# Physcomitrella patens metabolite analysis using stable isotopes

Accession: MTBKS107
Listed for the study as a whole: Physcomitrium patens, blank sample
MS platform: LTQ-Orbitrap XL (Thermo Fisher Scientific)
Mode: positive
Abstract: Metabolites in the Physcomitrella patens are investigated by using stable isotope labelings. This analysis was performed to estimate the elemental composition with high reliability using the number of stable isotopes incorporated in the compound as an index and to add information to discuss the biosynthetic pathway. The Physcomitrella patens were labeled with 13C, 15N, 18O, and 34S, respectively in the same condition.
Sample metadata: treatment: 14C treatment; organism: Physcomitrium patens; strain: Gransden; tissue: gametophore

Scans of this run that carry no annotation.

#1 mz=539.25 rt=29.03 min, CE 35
#m/z, 相対強度
179.18, 9
189.13, 29
197.19, 61
207.16, 100
215.26, 6
231.04, 7
255.16, 6
273.24, 50
291.27, 31
393.39, 4
437.38, 5
444.93, 4
455.27, 69
481.34, 7
495.20, 5
503.05, 9
520.59, 6
521.26, 15

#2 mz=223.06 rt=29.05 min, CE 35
#m/z, 相対強度
183.06, 2
207.12, 100
208.11, 19
209.05, 10
210.13, 2

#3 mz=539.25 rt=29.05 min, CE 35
#m/z, 相対強度
179.18, 9
189.19, 50
190.27, 18
197.11, 55
198.19, 28
207.22, 98
208.20, 54
273.27, 27
274.20, 37
291.20, 34
292.27, 22
446.11, 10
455.32, 28
456.32, 100
482.34, 13
496.38, 8
504.32, 17
522.29, 28

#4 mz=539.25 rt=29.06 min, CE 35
#m/z, 相対強度
189.13, 33
190.22, 49
191.18, 21
197.18, 59
198.16, 50
199.13, 21
207.17, 72
208.22, 97
209.18, 36
274.26, 33
275.30, 39
291.35, 29
292.18, 36
293.26, 54
456.35, 54
457.33, 100
483.21, 21
523.13, 36

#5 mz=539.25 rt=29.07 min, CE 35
#m/z, 相対強度
179.24, 10
189.22, 40
197.17, 56
207.16, 100
213.20, 6
215.23, 5
231.11, 11
255.23, 7
273.15, 43
291.22, 42
411.14, 5
419.24, 5
437.28, 6
455.27, 69
481.39, 9
495.31, 5
503.15, 11
521.07, 23

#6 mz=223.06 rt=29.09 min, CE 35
#m/z, 相対強度
183.04, 3
207.07, 100
208.09, 19
209.04, 10
210.09, 2

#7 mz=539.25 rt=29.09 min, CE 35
#m/z, 相対強度
179.23, 8
180.20, 8
189.20, 33
190.27, 17
197.18, 61
198.24, 34
207.17, 92
208.22, 54
273.28, 30
274.29, 33
291.25, 27
292.28, 27
455.26, 20
456.35, 100
482.21, 14
496.23, 8
504.18, 6
522.20, 19

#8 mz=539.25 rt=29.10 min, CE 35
#m/z, 相対強度
189.15, 34
190.22, 40
191.25, 18
197.23, 66
198.19, 43
199.19, 18
207.22, 80
208.25, 100
209.31, 45
273.24, 26
274.24, 36
275.24, 39
291.26, 15
292.27, 27
293.30, 22
456.29, 46
457.26, 96
523.34, 35

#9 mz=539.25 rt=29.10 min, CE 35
#m/z, 相対強度
179.19, 8
189.27, 36
197.17, 62
207.18, 100
213.28, 4
215.13, 5
231.16, 7
233.15, 5
235.00, 4
273.25, 47
291.23, 26
315.25, 4
445.08, 4
455.32, 81
481.27, 10
495.09, 5
503.08, 6
521.16, 16

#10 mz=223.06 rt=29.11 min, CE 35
#m/z, 相対強度
182.95, 10
200.96, 1
207.23, 8
208.08, 100
209.20, 2
210.10, 10

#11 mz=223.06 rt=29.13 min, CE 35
#m/z, 相対強度
182.98, 2
207.14, 100
208.10, 19
209.09, 10
210.02, 2

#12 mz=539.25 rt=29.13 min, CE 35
#m/z, 相対強度
179.23, 6
189.23, 42
190.16, 22
197.09, 59
198.14, 25
207.16, 93
208.21, 42
273.23, 36
274.30, 34
291.21, 28
292.23, 29
438.31, 6
455.32, 18
456.25, 100
482.18, 18
496.13, 7
504.08, 8
522.03, 32

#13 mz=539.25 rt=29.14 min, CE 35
#m/z, 相対強度
179.18, 12
189.25, 36
197.21, 72
207.24, 100
215.19, 5
231.15, 5
233.27, 4
255.28, 9
273.29, 49
291.12, 31
315.16, 5
411.29, 4
437.26, 5
445.21, 5
455.26, 79
481.11, 11
495.22, 8
521.19, 19

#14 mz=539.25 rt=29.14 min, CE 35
#m/z, 相対強度
189.12, 33
190.20, 40
197.16, 69
198.07, 54
199.19, 17
207.16, 84
208.18, 100
209.27, 55
273.21, 23
274.29, 41
275.27, 34
291.13, 15
292.22, 41
293.12, 21
456.34, 62
457.38, 77
483.12, 25
523.09, 34

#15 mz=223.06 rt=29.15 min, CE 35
#m/z, 相対強度
182.99, 11
200.95, 1
207.40, 13
208.08, 100
209.09, 2
210.09, 11

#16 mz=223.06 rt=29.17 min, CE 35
#m/z, 相対強度
183.11, 2
207.07, 100
208.10, 20
209.09, 10
210.08, 2

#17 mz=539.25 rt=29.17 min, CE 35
#m/z, 相対強度
180.11, 9
189.11, 43
190.09, 22
197.16, 68
198.23, 34
207.18, 100
208.24, 59
231.49, 7
273.24, 40
274.21, 42
291.23, 27
292.26, 19
412.41, 7
446.26, 8
455.39, 33
456.26, 99
482.22, 13
522.24, 36

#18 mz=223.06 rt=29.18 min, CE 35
#m/z, 相対強度
183.02, 12
207.19, 9
208.11, 100
210.03, 11

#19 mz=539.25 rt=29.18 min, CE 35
#m/z, 相対強度
179.19, 15
189.18, 46
197.15, 76
207.15, 100
211.12, 5
215.27, 7
223.33, 5
234.98, 5
273.28, 58
291.25, 40
315.35, 6
437.03, 7
445.46, 5
455.26, 80
481.29, 9
495.23, 8
502.94, 8
521.19, 36

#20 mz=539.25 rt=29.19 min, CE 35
#m/z, 相対強度
189.33, 24
190.19, 39
197.21, 68
198.23, 54
199.07, 22
207.22, 77
208.26, 94
209.23, 28
273.67, 33
274.37, 21
275.08, 36
291.65, 45
292.39, 32
293.18, 27
456.28, 73
457.36, 100
483.35, 20
523.33, 62

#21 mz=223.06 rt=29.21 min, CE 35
#m/z, 相対強度
182.98, 2
207.11, 100
208.10, 17
209.01, 11
210.09, 2

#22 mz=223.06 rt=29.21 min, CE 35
#m/z, 相対強度
183.06, 11
207.40, 12
208.10, 100
209.06, 1
210.02, 10

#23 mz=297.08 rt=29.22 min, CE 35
#m/z, 相対強度
251.26, 1
256.05, 1
279.24, 4
281.09, 100

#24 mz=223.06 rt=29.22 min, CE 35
#m/z, 相対強度
184.02, 4
207.14, 2
208.22, 3
209.09, 100
210.52, 2
211.13, 10

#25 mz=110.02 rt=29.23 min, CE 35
#m/z, 相対強度
87.59, 1
89.64, 100
98.40, 21
109.99, 1

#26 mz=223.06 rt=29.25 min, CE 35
#m/z, 相対強度
183.02, 3
207.09, 100
208.13, 20
209.06, 9
210.04, 2

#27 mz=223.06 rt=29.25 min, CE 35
#m/z, 相対強度
183.02, 10
208.04, 100
209.20, 1
210.11, 9

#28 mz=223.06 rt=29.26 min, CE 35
#m/z, 相対強度
183.05, 1
184.10, 3
207.12, 2
209.08, 100
211.14, 11

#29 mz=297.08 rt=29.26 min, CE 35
#m/z, 相対強度
279.27, 4
281.04, 100

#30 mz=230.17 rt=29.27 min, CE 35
#m/z, 相対強度
118.09, 2
212.18, 100

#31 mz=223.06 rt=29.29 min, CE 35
#m/z, 相対強度
183.00, 2
207.12, 100
208.09, 18
209.02, 10
210.14, 2

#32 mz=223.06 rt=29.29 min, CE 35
#m/z, 相対強度
182.96, 10
207.08, 7
208.07, 100
209.26, 1
210.06, 9

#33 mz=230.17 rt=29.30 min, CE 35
#m/z, 相対強度
118.13, 1
193.99, 1
212.15, 100
215.31, 2

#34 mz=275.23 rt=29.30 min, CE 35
#m/z, 相対強度
196.11, 1
197.14, 2
230.10, 100
234.20, 2
235.09, 2
257.11, 5

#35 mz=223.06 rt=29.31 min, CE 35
#m/z, 相対強度
183.94, 3
207.23, 3
209.03, 100
211.07, 10

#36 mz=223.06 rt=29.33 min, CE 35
#m/z, 相対強度
183.09, 2
207.07, 100
208.08, 20
209.07, 11
210.11, 2

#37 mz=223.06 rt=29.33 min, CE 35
#m/z, 相対強度
183.01, 11
207.99, 100
208.93, 1
210.15, 9

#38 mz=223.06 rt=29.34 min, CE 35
#m/z, 相対強度
179.18, 1
184.04, 3
207.16, 3
208.15, 4
209.09, 100
211.00, 10

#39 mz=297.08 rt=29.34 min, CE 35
#m/z, 相対強度
256.07, 1
279.18, 4
281.11, 100

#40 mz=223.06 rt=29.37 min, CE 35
#m/z, 相対強度
183.06, 2
207.11, 100
208.08, 18
209.06, 10
210.17, 2

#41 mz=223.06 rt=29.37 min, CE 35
#m/z, 相対強度
182.98, 12
207.36, 10
208.08, 100
209.09, 1
210.01, 10

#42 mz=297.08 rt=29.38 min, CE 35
#m/z, 相対強度
279.26, 4
281.11, 100

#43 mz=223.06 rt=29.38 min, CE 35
#m/z, 相対強度
161.21, 1
179.22, 2
183.42, 1
184.17, 3
207.11, 3
209.06, 100
210.29, 1
211.02, 8

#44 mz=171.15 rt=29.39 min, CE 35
#m/z, 相対強度
60.05, 2
72.06, 20
73.07, 12
84.11, 2
89.12, 100
90.03, 59
112.20, 1
116.19, 2
126.35, 1
130.26, 2
131.06, 31
136.22, 2
151.63, 2
154.13, 3
155.27, 8
156.91, 2

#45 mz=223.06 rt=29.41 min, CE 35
#m/z, 相対強度
182.98, 2
207.07, 100
208.06, 20
209.08, 9
210.05, 2

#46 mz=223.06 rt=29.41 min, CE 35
#m/z, 相対強度
182.99, 9
207.08, 5
208.10, 100
209.27, 1
210.11, 9

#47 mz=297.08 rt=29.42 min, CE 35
#m/z, 相対強度
255.98, 1
279.25, 4
281.05, 100

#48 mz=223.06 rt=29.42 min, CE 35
#m/z, 相対強度
179.19, 1
183.29, 1
184.07, 4
207.13, 2
209.03, 100
211.11, 8

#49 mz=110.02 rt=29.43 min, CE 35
#m/z, 相対強度
87.63, 1
89.64, 100
98.50, 25
110.06, 1

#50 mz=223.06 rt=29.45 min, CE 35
#m/z, 相対強度
183.09, 2
207.07, 100
208.04, 20
209.09, 10
210.04, 2

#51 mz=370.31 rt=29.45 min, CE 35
#m/z, 相対強度
325.23, 100
352.15, 1

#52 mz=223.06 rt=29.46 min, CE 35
#m/z, 相対強度
183.03, 11
207.03, 6
208.11, 100
209.42, 2
210.05, 9

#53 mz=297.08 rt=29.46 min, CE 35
#m/z, 相対強度
251.12, 1
279.16, 4
281.06, 100

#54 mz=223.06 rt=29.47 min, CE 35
#m/z, 相対強度
184.06, 4
207.14, 2
208.26, 3
209.10, 100
211.09, 9

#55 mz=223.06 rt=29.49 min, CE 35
#m/z, 相対強度
183.08, 2
207.08, 100
208.05, 21
209.07, 10
210.03, 2

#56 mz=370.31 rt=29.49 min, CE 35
#m/z, 相対強度
325.23, 100

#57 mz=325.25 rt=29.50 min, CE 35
#m/z, 相対強度
178.18, 2
192.14, 1
206.30, 1
229.24, 1
237.26, 4
247.19, 1
255.22, 13
262.28, 5
272.30, 30
273.22, 25
290.31, 100
291.19, 9
307.28, 20
308.26, 34

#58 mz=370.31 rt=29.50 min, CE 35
#m/z, 相対強度
129.08, 2
147.05, 1
240.78, 1
259.17, 2
325.27, 15
326.22, 100
353.20, 3
355.05, 13

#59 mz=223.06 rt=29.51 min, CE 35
#m/z, 相対強度
182.97, 9
207.00, 5
208.10, 100
209.31, 2
210.10, 8

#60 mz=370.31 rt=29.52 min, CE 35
#m/z, 相対強度
325.28, 100

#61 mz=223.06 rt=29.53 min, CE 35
#m/z, 相対強度
207.11, 100
209.06, 8

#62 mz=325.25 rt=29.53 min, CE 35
#m/z, 相対強度
178.11, 2
192.17, 1
206.24, 2
229.33, 1
237.27, 3
247.25, 1
255.22, 12
262.28, 3
272.26, 28
273.27, 25
290.23, 100
291.19, 9
307.37, 21
308.24, 29

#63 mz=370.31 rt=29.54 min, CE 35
#m/z, 相対強度
129.07, 2
147.02, 2
240.64, 1
258.97, 2
325.36, 15
326.27, 100
353.09, 4
355.08, 11

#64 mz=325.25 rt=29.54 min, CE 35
#m/z, 相対強度
230.33, 1
238.26, 3
248.32, 1
255.53, 2
256.18, 12
263.26, 4
273.31, 32
274.27, 22
291.27, 100
292.25, 9
308.33, 26
309.29, 30

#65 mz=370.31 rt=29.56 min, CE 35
#m/z, 相対強度
325.30, 100

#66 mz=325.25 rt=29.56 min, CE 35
#m/z, 相対強度
178.14, 2
206.24, 1
229.29, 1
237.27, 4
247.29, 1
255.31, 13
262.27, 4
272.21, 30
273.28, 27
290.22, 100
291.21, 9
307.45, 24
308.22, 28

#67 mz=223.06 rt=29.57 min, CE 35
#m/z, 相対強度
207.09, 100
209.00, 10

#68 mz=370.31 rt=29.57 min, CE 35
#m/z, 相対強度
129.09, 1
146.95, 2
240.91, 2
259.07, 4
325.49, 27
326.27, 100
353.17, 4
355.07, 15

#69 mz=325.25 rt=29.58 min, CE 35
#m/z, 相対強度
179.25, 1
193.20, 1
207.24, 1
230.29, 1
238.37, 4
248.36, 1
256.29, 13
263.33, 4
273.24, 32
274.34, 25
291.19, 100
292.20, 8
308.29, 22
309.21, 33

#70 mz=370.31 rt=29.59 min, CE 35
#m/z, 相対強度
325.26, 100

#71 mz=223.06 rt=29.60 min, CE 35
#m/z, 相対強度
207.08, 100
208.99, 10

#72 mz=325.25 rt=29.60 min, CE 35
#m/z, 相対強度
175.18, 1
178.24, 2
192.16, 1
206.22, 1
229.43, 1
237.23, 3
247.26, 1
255.22, 13
262.28, 4
272.26, 29
273.23, 25
290.25, 100
291.27, 8
307.25, 18
308.22, 33

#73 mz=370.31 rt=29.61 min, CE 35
#m/z, 相対強度
129.14, 2
147.02, 3
241.08, 1
259.02, 4
325.44, 22
326.22, 100
329.98, 1
335.16, 2
353.14, 7
354.53, 1
355.19, 23

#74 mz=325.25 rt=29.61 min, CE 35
#m/z, 相対強度
178.15, 1
229.92, 1
238.22, 4
248.34, 1
256.22, 13
263.22, 4
272.43, 2
273.24, 28
274.33, 23
281.22, 1
285.06, 3
291.23, 100
292.18, 8
308.30, 21
309.19, 30
